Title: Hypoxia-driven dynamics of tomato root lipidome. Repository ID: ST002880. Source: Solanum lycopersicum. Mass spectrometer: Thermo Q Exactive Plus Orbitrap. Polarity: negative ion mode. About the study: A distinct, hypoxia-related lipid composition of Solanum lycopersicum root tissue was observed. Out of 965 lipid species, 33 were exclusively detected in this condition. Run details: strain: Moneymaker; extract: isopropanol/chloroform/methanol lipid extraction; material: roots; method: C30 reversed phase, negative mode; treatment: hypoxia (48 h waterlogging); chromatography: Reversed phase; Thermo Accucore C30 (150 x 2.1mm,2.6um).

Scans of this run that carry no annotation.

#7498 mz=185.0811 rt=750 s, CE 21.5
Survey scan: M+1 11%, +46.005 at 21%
mass       rel_int
123.0801   11
125.0959   24
140.8989   43
141.0911   100
156.8940   71
185.0814   55

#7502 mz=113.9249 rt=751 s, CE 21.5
mass       rel_int
68.9942    70
69.9976    71
97.9299    10
113.9249   100

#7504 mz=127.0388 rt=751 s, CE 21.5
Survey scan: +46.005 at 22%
mass       rel_int
56.6853    24
66.1427    22
70.3061    89
70.3104    100
83.0488    43
90.6837    21
108.2401   22
116.2180   21

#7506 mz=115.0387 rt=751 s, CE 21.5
mass       rel_int
68.9943    25
71.0487    8
97.9300    7
99.9243    100

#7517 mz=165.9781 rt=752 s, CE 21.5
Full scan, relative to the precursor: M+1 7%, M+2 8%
mass       rel_int
57.0666    1
57.9742    1
134.0061   1
165.9780   100

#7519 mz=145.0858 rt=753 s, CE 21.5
mass       rel_int
83.0487    12
99.0799    5
100.9322   38
101.0594   13
101.9323   4
115.9194   100
116.9192   9
116.9270   4
145.0859   10

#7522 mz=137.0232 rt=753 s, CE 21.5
mass       rel_int
93.0330    95
137.0235   100

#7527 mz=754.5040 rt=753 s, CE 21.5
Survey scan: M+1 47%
mass       rel_int
66.0640    5
194.0619   6
252.8275   5
269.2486   21
277.2171   79
539.9267   6
723.7159   6
754.5051   100

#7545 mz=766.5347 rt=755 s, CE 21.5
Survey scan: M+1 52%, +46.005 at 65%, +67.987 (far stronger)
mass       rel_int
279.2329   100
504.3101   6
766.5395   26

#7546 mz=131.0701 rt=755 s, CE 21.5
mass       rel_int
69.0331    19
82.0144    14
85.0644    26
87.0436    99
113.0230   16
113.9249   100
117.8922   14
131.0700   67

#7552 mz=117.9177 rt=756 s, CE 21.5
mass       rel_int
92.1177    4
99.9243    100
100.9244   18
101.9227   4
117.9176   41

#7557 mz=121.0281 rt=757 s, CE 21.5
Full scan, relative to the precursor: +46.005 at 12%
mass       rel_int
71.0791    10
71.0831    6
94.0284    7
117.0577   4
121.0281   100

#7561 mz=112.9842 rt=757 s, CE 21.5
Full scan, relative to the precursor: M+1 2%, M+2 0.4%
mass       rel_int
68.9942    100
112.9842   9

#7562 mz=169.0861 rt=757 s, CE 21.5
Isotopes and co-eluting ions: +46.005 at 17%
mass       rel_int
52.9867    7
69.0331    6
71.0486    9
81.8862    5
83.0488    5
125.0596   8
125.0959   100
150.0256   6
169.0860   45

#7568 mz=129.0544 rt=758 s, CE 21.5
mass       rel_int
85.0279    100
91.0641    24
96.0564    23
129.0546   44

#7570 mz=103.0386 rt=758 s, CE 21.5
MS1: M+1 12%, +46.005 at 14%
mass       rel_int
55.9051    10
57.0331    100
59.0487    35
103.0388   40

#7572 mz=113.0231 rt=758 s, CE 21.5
mass       rel_int
68.9942    100

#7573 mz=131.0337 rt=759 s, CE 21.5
mass       rel_int
56.9591    11
67.0852    14
78.0555    16
82.9572    11
85.0642    30
87.0437    69
99.9244    16
113.9249   100
131.0334   42

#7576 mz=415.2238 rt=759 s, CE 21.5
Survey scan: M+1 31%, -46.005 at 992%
mass       rel_int
51.2943    43
53.7103    46
62.5666    37
71.1902    71
71.1938    100
77.2826    40
101.6032   44
109.9068   42
110.4115   47
112.4274   46
132.2884   43
150.4132   50
216.2132   49

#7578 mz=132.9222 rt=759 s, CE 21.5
mass       rel_int
100.9324   5
115.9194   100
116.9196   5
132.9222   19

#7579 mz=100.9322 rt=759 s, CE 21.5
mass       rel_int
99.9243    32
100.9246   20
100.9321   100
101.0230   2

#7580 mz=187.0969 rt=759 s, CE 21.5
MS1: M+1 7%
mass       rel_int
59.0122    2
125.0958   46
142.8971   6
143.8978   5
158.8924   9
159.8925   11
169.0870   2
187.0969   100

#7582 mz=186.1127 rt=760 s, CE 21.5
mass       rel_int
83.9624    2
125.0958   54
125.8696   2
142.0934   3
142.8968   5
148.0423   2
158.8920   10
186.1128   100

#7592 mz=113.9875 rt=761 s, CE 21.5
mass       rel_int
68.9942    100
69.9254    60
69.9976    85
84.9205    5
97.9299    16
113.9875   20

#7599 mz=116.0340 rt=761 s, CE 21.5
mass       rel_int
73.0279    7
99.9243    100
100.9244   5

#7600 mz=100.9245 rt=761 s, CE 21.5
mass       rel_int
55.9641    4
57.9078    4
100.9246   100

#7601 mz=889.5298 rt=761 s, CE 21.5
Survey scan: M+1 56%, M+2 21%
mass       rel_int
68.9943    17
112.9842   100

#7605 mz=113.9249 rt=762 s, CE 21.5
mass       rel_int
59.0488    4
61.9906    3
68.9943    75
69.9976    71
70.0285    3
97.9300    11
113.9249   100

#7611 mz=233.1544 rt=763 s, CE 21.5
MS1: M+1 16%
mass       rel_int
72.9632    1
83.0489    1
97.0646    1
159.0651   1
173.0774   1
188.9408   2
233.1541   100

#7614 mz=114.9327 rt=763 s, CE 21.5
mass       rel_int
68.9942    21
97.9299    8
99.9244    65
114.9327   100
